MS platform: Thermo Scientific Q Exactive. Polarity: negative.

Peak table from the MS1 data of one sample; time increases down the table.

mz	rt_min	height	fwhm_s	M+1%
151.059	6.54	1.4e5	82	-
169.070	6.59	4.9e5	86	-
122.061	6.63	2.0e5	84	-
138.056	6.64	3.1e5	83	-
166.051	6.65	4.9e5	87	-
206.040	6.68	4.5e5	84	-
205.046	6.80	1.2e5	78	-
641.663	6.94	1.2e5	17	-
221.154	6.99	2.1e5	14	18
220.146	6.99	1.1e5	13	-
236.105	7.01	3.0e5	14	-
331.149	7.03	3.7e5	14	-
515.326	7.06	1.4e5	14	-
481.322	7.08	1.3e5	34	-
642.329	7.08	1.1e5	14	-
149.024	7.10	1.1e5	16	-
550.662	7.12	1.1e5	15	-
839.336	7.12	1.2e5	15	-
730.002	7.13	1.2e5	7	-
83.025	7.15	2.7e5	10	-
265.075	7.16	1.7e5	8	-
254.623	7.16	1.5e5	5	-
286.604	7.16	7.1e5	4	29
294.601	7.16	3.3e5	4	-
348.177	7.16	3.1e5	4	39
592.226	7.16	1.6e5	4	49
289.616	7.16	1.6e5	4	45
639.666	7.16	1.2e5	3	-
328.162	7.17	6.0e5	4	44
241.030	7.17	2.8e5	7	-
923.503	7.17	1.3e5	4	-
381.058	7.17	1.2e5	3	-
341.170	7.17	4.7e5	3	35
461.249	7.17	2.7e5	3	41
243.046	7.17	1.7e5	7	-
294.619	7.17	1.3e5	4	-
200.050	7.17	1.3e5	8	-
334.162	7.17	1.1e5	2	-
363.165	7.17	1.1e5	2	-
221.034	7.18	7.7e5	50	-
476.278	7.18	6.8e5	4	-
343.149	7.18	3.5e5	3	36
208.986	7.18	3.2e5	28	-
604.318	7.18	3.1e5	4	-
189.004	7.18	2.6e5	3	-
161.009	7.18	2.6e5	3	-
314.081	7.18	2.4e5	4	45
467.155	7.18	2.3e5	4	-
526.294	7.18	2.2e5	4	44
514.658	7.18	2.1e5	2	-
356.175	7.18	1.7e5	4	48
490.264	7.18	1.7e5	3	-
606.311	7.18	1.6e5	3	-
513.918	7.18	1.5e5	2	-
462.232	7.18	1.5e5	3	-
464.247	7.18	1.4e5	3	-
412.216	7.18	1.3e5	4	-
509.343	7.18	1.2e5	4	-
349.167	7.18	1.2e5	4	-
327.959	7.18	1.2e5	3	-
410.200	7.19	6.6e5	4	-
122.976	7.19	4.3e5	7	-
544.317	7.19	4.3e5	4	34
117.019	7.19	4.0e5	4	-
142.998	7.19	3.4e5	9	-
329.170	7.19	2.9e5	3	-
327.154	7.19	2.3e5	3	38
626.346	7.19	2.3e5	3	-
335.152	7.19	2.2e5	3	-
488.247	7.19	2.0e5	3	-
580.360	7.19	2.0e5	3	30
327.181	7.19	1.8e5	3	-
697.357	7.19	1.5e5	4	-
263.130	7.19	1.4e5	4	-
478.227	7.19	1.3e5	2	-
572.348	7.19	1.1e5	4	-
329.087	7.19	1.1e5	3	-
299.076	7.19	1.1e5	2	-
336.159	7.19	5.3e5	5	42
643.288	7.19	4.5e5	4	37
576.286	7.19	2.5e5	4	35
504.309	7.19	2.3e5	4	-
297.614	7.19	1.7e5	5	-
460.216	7.19	1.7e5	4	-
242.176	7.19	1.3e5	4	-
271.041	7.19	1.2e5	6	-
331.176	7.19	1.1e5	5	-
313.238	7.19	1.1e5	2	-
478.294	7.20	4.2e5	4	-
568.267	7.20	4.0e5	4	35
528.308	7.20	3.6e5	4	27
317.160	7.20	3.2e5	4	-
433.235	7.20	2.7e5	4	-
582.305	7.20	2.4e5	5	-
319.176	7.20	1.8e5	5	-
645.303	7.20	1.8e5	3	-
134.894	7.20	1.8e5	8	-
446.201	7.20	1.7e5	3	-
218.103	7.20	1.7e5	6	-
477.281	7.20	1.7e5	4	-
